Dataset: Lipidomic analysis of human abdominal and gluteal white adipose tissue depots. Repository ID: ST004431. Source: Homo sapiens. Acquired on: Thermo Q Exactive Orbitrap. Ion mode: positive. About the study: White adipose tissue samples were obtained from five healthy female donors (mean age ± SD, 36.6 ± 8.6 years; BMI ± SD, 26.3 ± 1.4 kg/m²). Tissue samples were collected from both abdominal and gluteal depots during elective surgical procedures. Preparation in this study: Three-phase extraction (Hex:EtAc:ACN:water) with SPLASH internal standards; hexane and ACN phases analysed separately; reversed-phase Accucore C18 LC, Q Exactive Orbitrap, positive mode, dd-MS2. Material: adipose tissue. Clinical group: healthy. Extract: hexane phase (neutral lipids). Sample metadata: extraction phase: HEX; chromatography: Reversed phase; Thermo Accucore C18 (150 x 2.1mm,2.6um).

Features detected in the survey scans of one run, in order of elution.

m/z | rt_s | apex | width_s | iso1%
607.4748 | 728 | 1.5e5 | 11 | -
754.6201 | 728 | 1.0e5 | 77 | -
682.3647 | 728 | 6.8e4 | 45 | -
339.2898 | 731 | 5.7e5 | 29 | 18
551.5525 | 731 | 8.8e4 | 11 | -
261.1116 | 731 | 8.6e4 | 171 | -
289.2743 | 731 | 7.6e4 | 64 | -
259.1910 | 731 | 7.1e4 | 35 | -
657.4869 | 734 | 1.7e6 | 11 | 40
664.5886 | 734 | 8.0e5 | 11 | 48
685.5202 | 734 | 4.8e5 | 11 | 47
680.5637 | 734 | 3.2e5 | 11 | -
619.5306 | 734 | 2.4e5 | 11 | -
700.5756 | 734 | 1.5e5 | 53 | -
728.6061 | 734 | 1.4e5 | 16 | -
414.1838 | 734 | 9.3e4 | 118 | -
266.1733 | 734 | 7.9e4 | 123 | -
337.2741 | 736 | 8.0e5 | 16 | 23
406.2809 | 736 | 6.8e5 | 281 | 25
437.3466 | 736 | 3.5e5 | 321 | -
564.4997 | 736 | 3.0e5 | 13 | -
684.5799 | 736 | 1.8e5 | 56 | 47
416.3744 | 736 | 1.6e5 | 327 | -
689.5332 | 736 | 1.2e5 | 43 | -
392.2655 | 736 | 1.2e5 | 219 | -
429.2614 | 736 | 9.5e4 | 93 | -
836.7339 | 736 | 8.9e4 | 32 | -
522.3859 | 736 | 8.6e4 | 93 | -
375.3224 | 736 | 8.3e4 | 118 | -
400.1823 | 736 | 7.6e4 | 104 | -
313.2741 | 739 | 1.1e6 | 24 | 21
600.5213 | 739 | 9.9e5 | 32 | 57
659.5054 | 739 | 9.3e5 | 11 | 34
575.5044 | 739 | 7.7e5 | 13 | 38
605.4770 | 739 | 5.5e5 | 24 | 43
683.4844 | 739 | 5.5e5 | 11 | -
654.5464 | 739 | 4.8e5 | 11 | -
701.5535 | 739 | 2.5e5 | 11 | -
593.5147 | 739 | 2.1e5 | 11 | -
700.4750 | 739 | 2.1e5 | 11 | -
647.4656 | 739 | 2.0e5 | 24 | -
621.4502 | 739 | 1.7e5 | 24 | -
574.5419 | 739 | 1.6e5 | 13 | -
390.3223 | 739 | 1.2e5 | 313 | -
464.3748 | 739 | 1.1e5 | 271 | -
408.2312 | 739 | 9.6e4 | 166 | -
537.3573 | 739 | 7.8e4 | 29 | -
711.5975 | 739 | 7.7e4 | 37 | -
257.1000 | 739 | 7.6e4 | 56 | -
275.2011 | 739 | 7.5e4 | 37 | -
740.6042 | 739 | 7.3e4 | 21 | -
341.2693 | 739 | 7.1e4 | 88 | -
524.5417 | 742 | 2.1e5 | 11 | -
284.9107 | 742 | 6.7e4 | 56 | -
934.8096 | 744 | 2.9e5 | 13 | 72
939.7635 | 744 | 2.9e5 | 11 | 59
671.4869 | 744 | 2.5e5 | 11 | -
550.5574 | 747 | 2.5e5 | 11 | -
577.4825 | 747 | 1.8e5 | 16 | -
703.5461 | 747 | 8.3e4 | 37 | -
644.4954 | 747 | 7.9e4 | 152 | -
359.2056 | 747 | 7.5e4 | 35 | -
631.4928 | 750 | 5.6e5 | 29 | 44
545.5098 | 750 | 3.7e5 | 11 | -
662.5738 | 750 | 2.3e5 | 16 | -
536.1668 | 750 | 1.6e5 | 80 | -
667.5300 | 750 | 1.6e5 | 19 | -
514.3768 | 750 | 7.6e4 | 29 | -
626.5370 | 752 | 1.0e6 | 35 | 44
551.5526 | 755 | 1.7e5 | 11 | -
424.2034 | 755 | 7.4e4 | 59 | -
395.2889 | 755 | 7.3e4 | 37 | -
446.8890 | 755 | 7.1e4 | 40 | -
597.4872 | 760 | 4.0e5 | 13 | -
529.4631 | 760 | 3.9e5 | 13 | -
624.5579 | 760 | 3.0e5 | 19 | 42
629.5136 | 760 | 2.2e5 | 16 | -
378.9014 | 760 | 7.2e4 | 16 | -
922.2929 | 763 | 5.2e5 | 13 | 89
678.5683 | 763 | 4.0e5 | 27 | 42
417.3465 | 763 | 9.1e4 | 152 | -
442.1259 | 763 | 8.2e4 | 53 | -
651.3366 | 763 | 7.0e4 | 48 | -
652.5528 | 765 | 8.9e5 | 16 | 43
657.5086 | 765 | 5.4e5 | 16 | 63
393.2992 | 765 | 5.1e5 | 179 | -
603.4976 | 765 | 4.6e5 | 13 | 38
738.6257 | 765 | 4.3e5 | 32 | 52
598.5421 | 765 | 3.3e5 | 13 | 41
743.5814 | 765 | 2.7e5 | 24 | 59
683.5239 | 765 | 2.5e5 | 27 | 45
568.4288 | 765 | 1.6e5 | 11 | -
673.4818 | 765 | 1.5e5 | 24 | -
680.5837 | 765 | 1.4e5 | 13 | -
609.5945 | 765 | 1.3e5 | 11 | -
336.3114 | 765 | 9.4e4 | 163 | -
717.5656 | 768 | 1.5e5 | 19 | -
336.1293 | 768 | 1.5e5 | 174 | -
317.1156 | 768 | 8.4e4 | 51 | -
504.8612 | 768 | 8.3e4 | 56 | -
452.2349 | 768 | 7.9e4 | 61 | -
513.4201 | 768 | 7.3e4 | 46 | -
456.1415 | 768 | 6.8e4 | 35 | -
644.5630 | 771 | 3.6e5 | 16 | 47
769.5972 | 771 | 3.0e5 | 38 | 49
795.6128 | 771 | 2.8e5 | 19 | 68
649.5183 | 771 | 2.5e5 | 14 | -
712.6099 | 771 | 2.4e5 | 38 | 48
790.6571 | 774 | 4.7e5 | 19 | 48
577.4819 | 774 | 2.5e5 | 11 | -
490.8707 | 774 | 8.4e4 | 144 | 98
344.2437 | 774 | 8.0e4 | 144 | -
794.6515 | 774 | 7.2e4 | 29 | -
454.8665 | 774 | 6.9e4 | 30 | -
363.2940 | 774 | 6.3e4 | 32 | -
419.3528 | 776 | 9.4e5 | 13 | 30
764.6415 | 776 | 4.9e5 | 38 | 58
562.5209 | 776 | 4.9e5 | 16 | 39
704.5834 | 776 | 4.0e5 | 21 | 48
614.5369 | 776 | 2.7e5 | 19 | 41
714.5891 | 776 | 2.7e5 | 16 | -
469.3302 | 776 | 1.5e5 | 177 | -
619.4927 | 776 | 1.4e5 | 16 | -
725.5196 | 776 | 9.5e4 | 46 | -
415.1067 | 776 | 9.2e4 | 152 | -
710.5442 | 776 | 9.2e4 | 16 | -
261.2219 | 776 | 8.0e4 | 59 | -
255.1960 | 776 | 7.8e4 | 139 | -
396.9075 | 776 | 7.7e4 | 29 | -
919.8169 | 776 | 6.7e4 | 16 | -
385.2353 | 776 | 6.6e4 | 24 | -
531.4787 | 779 | 8.5e5 | 13 | 39
441.2987 | 779 | 3.6e5 | 182 | -
618.5461 | 779 | 1.4e5 | 11 | -
651.8679 | 779 | 1.2e5 | 203 | -
411.1198 | 779 | 8.8e4 | 174 | -
495.8350 | 779 | 7.7e4 | 27 | -
866.7788 | 779 | 7.6e4 | 32 | -
301.9008 | 779 | 7.5e4 | 61 | -
299.2223 | 779 | 7.3e4 | 32 | -
888.7665 | 779 | 7.3e4 | 48 | -
709.8267 | 779 | 7.0e4 | 48 | -
640.5543 | 782 | 1.1e5 | 35 | -
719.8550 | 782 | 7.7e4 | 38 | -
696.5783 | 784 | 8.5e4 | 86 | -
527.9064 | 784 | 7.5e4 | 16 | -
530.5159 | 787 | 1.4e5 | 11 | -
436.8719 | 787 | 1.2e5 | 158 | -
728.6079 | 787 | 8.8e4 | 19 | -
385.8737 | 787 | 8.0e4 | 59 | -
315.2536 | 787 | 7.8e4 | 27 | -
432.3331 | 787 | 7.5e4 | 56 | -
561.1107 | 787 | 7.3e4 | 16 | -
896.7145 | 790 | 1.7e6 | 11 | 67
901.6700 | 790 | 1.2e6 | 11 | 66
301.1416 | 790 | 8.2e5 | 179 | 20
924.7456 | 790 | 3.4e5 | 11 | 63
861.6772 | 790 | 3.3e5 | 11 | 69
768.6356 | 790 | 1.4e5 | 43 | -
478.8450 | 790 | 1.1e5 | 158 | -
349.0608 | 790 | 9.4e4 | 144 | -
692.8363 | 790 | 8.7e4 | 155 | -
412.8542 | 790 | 8.5e4 | 61 | -
725.6132 | 792 | 8.6e4 | 144 | -
427.8475 | 792 | 8.4e4 | 64 | -
446.8887 | 792 | 6.5e4 | 16 | -
328.3579 | 795 | 7.3e4 | 16 | -
337.2356 | 795 | 7.1e4 | 19 | -
646.5772 | 798 | 1.8e5 | 11 | -
651.5336 | 798 | 1.7e5 | 11 | -
808.6671 | 798 | 1.1e5 | 19 | -
267.2324 | 798 | 9.0e4 | 112 | -
414.1837 | 798 | 8.3e4 | 19 | -
546.8325 | 798 | 7.9e4 | 155 | -
698.5935 | 800 | 2.2e5 | 19 | -
703.5477 | 800 | 2.0e5 | 13 | -
818.1895 | 800 | 1.8e5 | 13 | -
742.6210 | 800 | 1.7e5 | 29 | -
571.4621 | 800 | 7.4e4 | 19 | -
610.6258 | 803 | 1.6e6 | 16 | 48
666.6037 | 803 | 9.2e5 | 13 | 46
603.5361 | 803 | 8.7e5 | 13 | 38
687.5353 | 803 | 8.4e5 | 13 | 49
728.5820 | 803 | 7.8e5 | 11 | -
729.5857 | 803 | 6.2e5 | 11 | -
711.5147 | 803 | 6.1e5 | 11 | 41
733.5380 | 803 | 5.5e5 | 11 | 47
682.5784 | 803 | 5.4e5 | 13 | -
621.5470 | 803 | 2.7e5 | 13 | -
756.6396 | 803 | 2.3e5 | 22 | -
596.6100 | 803 | 1.6e5 | 11 | -
819.1900 | 803 | 1.5e5 | 13 | 81
633.5081 | 806 | 1.3e6 | 30 | 39
901.8066 | 806 | 1.1e5 | 214 | -
552.1981 | 806 | 8.6e4 | 174 | -
667.5279 | 808 | 1.8e6 | 11 | 47
629.5556 | 808 | 1.2e6 | 35 | 23
649.4814 | 808 | 4.0e5 | 30 | 45
683.5006 | 808 | 3.4e5 | 11 | -
782.6514 | 808 | 2.8e5 | 27 | 50
